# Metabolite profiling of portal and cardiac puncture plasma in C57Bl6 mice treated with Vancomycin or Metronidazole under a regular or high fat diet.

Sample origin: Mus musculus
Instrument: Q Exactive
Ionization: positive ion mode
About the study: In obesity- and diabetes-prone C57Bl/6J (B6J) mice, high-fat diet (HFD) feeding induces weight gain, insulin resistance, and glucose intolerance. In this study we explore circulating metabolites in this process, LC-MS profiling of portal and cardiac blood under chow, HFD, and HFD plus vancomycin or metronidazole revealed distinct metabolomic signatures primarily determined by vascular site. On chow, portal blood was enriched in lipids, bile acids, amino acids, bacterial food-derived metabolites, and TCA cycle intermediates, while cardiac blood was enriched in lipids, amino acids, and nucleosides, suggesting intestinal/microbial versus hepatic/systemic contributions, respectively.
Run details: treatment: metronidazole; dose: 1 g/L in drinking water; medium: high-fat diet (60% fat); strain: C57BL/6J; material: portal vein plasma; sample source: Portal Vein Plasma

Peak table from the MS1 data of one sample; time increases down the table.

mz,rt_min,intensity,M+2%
734.270,1.66,1.9e5,-
251.199,1.66,1.8e5,-
473.308,1.66,1.9e6,-
648.390,1.66,9.0e5,10
504.350,1.66,7.4e5,-
221.152,1.66,5.3e5,-
455.297,1.66,5.2e5,-
559.380,1.66,3.9e5,-
516.350,1.66,3.6e5,-
578.256,1.66,3.6e5,-
487.324,1.66,3.3e5,-
590.422,1.66,3.1e5,-
165.090,1.66,2.8e5,-
495.290,1.66,2.4e5,-
285.092,1.66,2.3e5,-
249.110,1.66,2.0e5,-
463.375,1.66,1.9e5,-
667.362,1.66,1.9e5,-
541.370,1.66,1.7e5,-
634.375,1.67,6.8e5,-
437.191,1.67,5.7e5,-
263.126,1.67,3.9e5,-
604.438,1.67,2.3e5,-
250.036,1.67,2.2e5,-
476.319,1.67,2.6e6,-
666.613,1.67,9.3e5,16
545.366,1.67,4.8e5,-
135.116,1.67,3.2e5,-
474.339,1.67,2.5e5,-
175.147,1.67,2.4e5,-
481.274,1.67,2.2e5,-
527.354,1.67,2.2e5,-
581.362,1.67,1.8e5,-
189.163,1.67,1.6e5,-
219.209,1.67,1.6e5,-
621.362,1.67,1.5e5,-
441.282,1.68,5.5e5,-
567.346,1.68,2.3e5,-
459.292,1.68,2.0e6,-
223.987,1.68,6.3e5,-
614.239,1.68,2.8e5,-
243.209,1.68,2.3e5,-
326.147,1.68,1.7e5,-
474.282,1.68,1.7e5,-
562.391,1.69,1.9e6,9
550.383,1.69,1.8e6,-
391.282,1.69,1.8e6,-
373.271,1.69,9.2e5,-
502.241,1.69,8.7e5,-
477.322,1.69,7.5e5,-
502.334,1.69,6.3e5,-
147.116,1.69,2.9e5,-
569.305,1.69,2.4e5,-
149.132,1.69,2.2e5,-
228.194,1.69,2.0e5,-
446.250,1.69,1.9e5,-
492.340,1.69,1.7e5,-
383.364,1.69,1.6e5,-
560.381,1.69,1.6e5,-
539.316,1.69,5.3e5,-
131.533,1.69,2.0e5,-
493.274,1.69,1.7e5,-
620.359,1.70,4.4e5,-
634.447,1.70,3.1e5,-
413.250,1.70,1.7e6,-
413.214,1.70,3.7e5,-
432.292,1.70,2.8e5,-
551.385,1.70,2.7e5,-
355.261,1.70,2.6e5,-
522.235,1.70,2.3e5,-
345.261,1.70,2.2e5,-
325.250,1.70,1.9e5,-
592.328,1.70,1.8e5,-
335.234,1.70,1.7e5,-
472.288,1.70,1.6e5,-
416.261,1.70,1.6e5,-
488.319,1.71,2.4e6,-
353.245,1.71,2.4e6,-
334.220,1.71,1.1e6,-
499.323,1.71,9.5e5,-
418.276,1.71,4.9e5,-
453.243,1.71,4.7e5,-
180.101,1.71,3.6e5,-
546.360,1.71,3.4e5,-
606.344,1.71,2.8e5,-
394.223,1.71,2.7e5,-
301.152,1.71,1.9e5,-
399.235,1.71,2.4e6,-
474.303,1.71,1.9e6,-
277.126,1.71,1.6e6,-
465.243,1.71,1.2e6,-
439.227,1.71,1.1e6,-
317.193,1.71,1.1e6,-
526.304,1.71,8.3e5,-
203.090,1.71,4.7e5,-
678.400,1.71,2.6e5,-
449.146,1.71,2.6e5,-
374.274,1.71,2.4e5,-
236.220,1.71,2.0e5,-
517.334,1.71,1.5e6,-
